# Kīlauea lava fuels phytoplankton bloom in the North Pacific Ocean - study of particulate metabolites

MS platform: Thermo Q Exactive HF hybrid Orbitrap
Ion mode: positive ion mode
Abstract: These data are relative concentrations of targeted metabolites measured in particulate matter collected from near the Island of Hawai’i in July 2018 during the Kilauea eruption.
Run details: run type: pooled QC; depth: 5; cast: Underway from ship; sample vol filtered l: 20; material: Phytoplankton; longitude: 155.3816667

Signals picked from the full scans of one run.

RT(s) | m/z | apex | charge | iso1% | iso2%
330 | 267.9175 | 3.9e4 | - | - | -
330 | 348.9326 | 3.7e4 | - | - | -
331 | 214.1100 | 5.0e4 | - | - | -
331 | 641.3743 | 3.5e4 | - | - | -
331 | 144.9941 | 3.4e4 | - | - | -
331 | 188.5634 | 2.6e5 | - | - | -
331 | 222.5990 | 4.8e4 | - | - | -
331 | 172.9959 | 3.9e4 | - | - | -
332 | 102.0413 | 6.4e4 | - | - | -
332 | 111.5380 | 5.6e4 | - | - | -
332 | 304.6903 | 3.8e4 | - | - | -
333 | 222.5972 | 5.5e4 | - | - | -
333 | 156.9907 | 2.3e5 | - | - | -
333 | 149.0234 | 3.0e5 | - | - | -
333 | 111.5222 | 5.8e4 | - | - | -
333 | 157.0857 | 3.5e4 | - | - | -
334 | 184.0030 | 1.3e5 | - | - | -
334 | 95.0496 | 6.7e5 | - | - | -
334 | 111.0206 | 4.7e5 | - | - | -
335 | 193.1275 | 1.3e5 | - | - | -
335 | 148.1058 | 1.2e5 | - | - | -
335 | 120.0238 | 2.3e5 | - | - | -
335 | 147.0996 | 5.5e4 | - | - | -
335 | 188.5635 | 2.2e5 | - | - | -
336 | 156.9907 | 2.2e5 | - | - | -
336 | 111.0920 | 3.8e4 | - | - | -
337 | 435.2605 | 6.8e4 | - | - | -
337 | 296.1412 | 7.9e4 | - | - | -
338 | 339.1581 | 1.0e5 | 1 | 29 | -
338 | 123.0459 | 1.1e5 | - | - | -
339 | 102.0917 | 9.7e4 | - | - | -
339 | 119.0856 | 3.4e4 | - | - | -
340 | 111.0206 | 5.2e5 | - | - | -
340 | 249.0952 | 1.0e5 | - | - | -
340 | 99.0139 | 3.4e4 | - | - | -
341 | 111.5222 | 5.5e4 | - | - | -
341 | 243.0878 | 3.7e4 | - | - | -
341 | 94.5459 | 1.0e5 | - | - | -
341 | 102.0412 | 5.6e4 | - | - | -
341 | 112.0375 | 3.6e4 | - | - | -
341 | 456.2594 | 3.3e4 | - | - | -
342 | 222.5972 | 5.6e4 | - | - | -
342 | 371.2252 | 3.8e4 | - | - | -
342 | 111.0206 | 5.1e5 | - | - | -
343 | 156.9907 | 2.4e5 | - | - | -
343 | 479.2867 | 5.5e4 | - | - | -
344 | 170.9803 | 3.8e4 | - | - | -
344 | 99.0138 | 4.5e4 | - | - | -
344 | 173.9596 | 3.3e4 | - | - | -
345 | 111.5220 | 5.9e4 | - | - | -
346 | 141.9834 | 5.1e4 | - | - | -
346 | 157.0859 | 3.4e4 | - | - | -
346 | 99.0140 | 3.5e4 | - | - | -
346 | 102.0274 | 6.9e4 | - | - | -
347 | 156.9906 | 2.4e5 | - | - | -
347 | 119.0857 | 3.9e4 | - | - | -
347 | 111.0206 | 5.2e5 | - | - | -
348 | 188.5634 | 1.9e5 | - | - | -
348 | 158.0029 | 6.5e5 | - | - | -
349 | 102.0414 | 5.8e4 | - | - | -
349 | 111.5221 | 7.0e4 | - | - | -
349 | 487.2189 | 1.1e5 | - | - | -
350 | 95.0496 | 4.8e5 | - | - | -
350 | 156.9907 | 2.5e5 | - | - | -
352 | 188.5634 | 1.9e5 | - | - | -
352 | 214.9861 | 3.7e4 | - | - | -
352 | 95.0496 | 4.9e5 | - | - | -
352 | 172.9959 | 3.4e4 | - | - | -
353 | 218.2114 | 7.4e4 | - | - | -
353 | 227.9828 | 2.0e5 | - | - | -
353 | 207.1431 | 6.3e4 | - | - | -
354 | 99.0141 | 3.7e4 | - | - | -
354 | 188.5635 | 2.1e5 | - | - | -
354 | 172.9962 | 3.8e4 | - | - | -
355 | 158.0029 | 6.9e5 | - | - | -
355 | 169.0088 | 7.0e4 | - | - | -
355 | 94.5459 | 1.1e5 | - | - | -
355 | 99.0141 | 3.7e4 | - | - | -
355 | 156.9906 | 2.1e5 | - | - | -
356 | 111.0206 | 5.2e5 | - | - | -
356 | 297.1883 | 7.4e4 | - | - | -
356 | 102.0415 | 6.9e4 | - | - | -
357 | 146.0386 | 9.8e4 | - | - | -
357 | 111.5222 | 5.4e4 | - | - | -
358 | 95.0496 | 4.5e5 | - | - | -
358 | 442.2590 | 1.9e5 | 1 | 32 | -
358 | 156.9906 | 2.1e5 | - | - | -
359 | 453.3438 | 1.7e5 | 1 | 20 | -
359 | 144.0430 | 9.4e4 | - | - | -
359 | 475.3257 | 3.9e4 | - | - | -
360 | 111.0206 | 5.4e5 | - | - | -
360 | 197.0202 | 3.5e4 | - | - | -
360 | 153.0110 | 6.4e4 | - | - | -
361 | 151.0052 | 4.5e4 | - | - | -
362 | 209.0767 | 6.3e4 | - | - | -
362 | 188.5634 | 2.0e5 | 2 | 14 | -
362 | 167.5484 | 8.0e4 | - | - | -
363 | 95.0496 | 5.1e5 | - | - | -
363 | 99.0140 | 4.2e4 | - | - | -
363 | 141.9834 | 4.9e4 | - | - | -
363 | 188.5634 | 2.4e5 | 2 | 11 | -
363 | 102.1281 | 7.5e4 | - | - | -
364 | 264.1169 | 8.1e4 | - | - | -
364 | 352.1656 | 5.6e4 | - | - | -
364 | 207.1241 | 1.3e5 | - | - | -
364 | 102.0274 | 6.0e4 | - | - | -
365 | 102.0413 | 6.9e4 | - | - | -
365 | 197.0201 | 3.6e4 | - | - | -
365 | 219.1604 | 3.6e4 | - | - | -
366 | 95.0496 | 5.3e5 | - | - | -
366 | 156.9906 | 2.2e5 | - | - | -
366 | 304.6903 | 3.4e4 | - | - | -
366 | 158.0029 | 6.4e5 | - | - | -
366 | 443.2827 | 3.8e4 | - | - | -
366 | 111.5380 | 5.6e4 | - | - | -
367 | 111.5221 | 4.2e4 | - | - | -
367 | 111.0207 | 5.1e5 | - | - | -
367 | 156.9906 | 2.1e5 | - | - | -
367 | 99.0140 | 4.3e4 | - | - | -
368 | 157.9874 | 4.1e4 | - | - | -
369 | 111.0206 | 5.4e5 | - | - | -
369 | 188.5634 | 2.3e5 | - | - | -
369 | 222.5984 | 5.4e4 | - | - | -
369 | 156.9907 | 2.4e5 | - | - | -
369 | 123.0459 | 1.5e5 | - | - | -
369 | 158.9861 | 1.1e5 | - | - | -
370 | 99.0138 | 3.5e4 | - | - | -
370 | 94.5460 | 1.1e5 | - | - | -
370 | 111.0206 | 5.4e5 | - | - | -
370 | 209.0767 | 7.5e4 | - | - | -
371 | 102.0917 | 8.3e4 | - | - | -
371 | 397.1890 | 3.4e4 | - | - | -
371 | 95.0496 | 4.5e5 | - | - | -
372 | 102.0415 | 6.4e4 | - | - | -
372 | 156.9906 | 2.6e5 | - | - | -
373 | 102.0917 | 7.6e4 | - | - | -
373 | 236.1645 | 1.6e5 | 1 | 15 | -
373 | 111.5222 | 5.4e4 | - | - | -
374 | 111.5411 | 3.1e5 | - | - | -
374 | 222.5969 | 5.7e4 | - | - | -
374 | 158.0029 | 6.4e5 | - | - | -
374 | 156.9906 | 2.2e5 | - | - | -
374 | 99.0141 | 3.6e4 | - | - | -
375 | 197.0200 | 4.0e4 | - | - | -
375 | 157.0859 | 3.4e4 | - | - | -
375 | 111.0206 | 5.5e5 | - | - | -
375 | 95.0496 | 4.3e5 | - | - | -
375 | 467.2830 | 5.1e4 | - | - | -
376 | 149.0233 | 2.5e5 | - | - | -
376 | 102.0274 | 5.8e4 | - | - | -
377 | 197.0199 | 4.0e4 | - | - | -
378 | 111.0205 | 5.2e5 | - | - | -
378 | 202.1434 | 5.6e4 | - | - | -
378 | 181.0901 | 4.8e4 | - | - | -
379 | 123.0458 | 1.3e5 | - | - | -
379 | 361.1969 | 7.5e4 | - | - | -
379 | 222.5975 | 5.1e4 | - | - | -
379 | 99.0141 | 3.5e4 | - | - | -
379 | 323.1278 | 3.4e4 | - | - | -
380 | 360.1907 | 6.0e4 | - | - | -
380 | 359.1842 | 3.7e4 | - | - | -
380 | 203.1278 | 3.5e4 | - | - | -
381 | 95.0496 | 4.2e5 | - | - | -
381 | 102.0917 | 7.4e4 | - | - | -
381 | 156.9906 | 2.2e5 | - | - | -
381 | 102.0414 | 6.6e4 | - | - | -
381 | 459.2340 | 5.9e4 | - | - | -
382 | 102.0271 | 6.3e4 | - | - | -
383 | 198.1489 | 1.6e5 | 1 | 12 | -
383 | 216.1594 | 9.8e4 | - | - | -
383 | 94.5459 | 9.4e4 | - | - | -
383 | 111.5219 | 6.4e4 | - | - | -
383 | 296.1412 | 1.2e5 | 1 | 24 | -
383 | 168.0099 | 7.3e4 | - | - | -
383 | 141.9834 | 6.6e4 | - | - | -
383 | 183.9449 | 3.7e4 | - | - | -
384 | 95.0496 | 3.8e5 | - | - | -
384 | 222.5969 | 5.7e4 | - | - | -
384 | 199.5656 | 4.0e4 | - | - | -
384 | 197.0198 | 3.5e4 | - | - | -
384 | 188.5634 | 2.2e5 | - | - | -
385 | 470.9428 | 7.4e4 | - | - | -
385 | 187.1263 | 3.3e4 | - | - | -
386 | 188.5633 | 2.6e5 | - | - | -
386 | 201.1499 | 1.5e5 | - | - | -
386 | 196.5497 | 5.7e4 | - | - | -
386 | 209.0767 | 8.3e4 | - | - | -
387 | 111.0205 | 5.6e5 | - | - | -
387 | 95.0496 | 5.2e5 | - | - | -
387 | 156.9906 | 2.4e5 | - | - | -
387 | 102.0418 | 6.9e4 | - | - | -
388 | 102.0274 | 5.8e4 | - | - | -
388 | 188.5634 | 2.9e5 | - | - | -
388 | 625.0043 | 1.1e5 | - | - | -
388 | 640.0337 | 3.9e4 | - | - | -
388 | 99.0140 | 3.6e4 | - | - | -
388 | 218.1571 | 2.8e5 | - | - | -
388 | 623.0074 | 9.7e4 | - | - | -
389 | 158.0029 | 6.2e5 | - | - | -
389 | 95.0496 | 5.0e5 | - | - | -
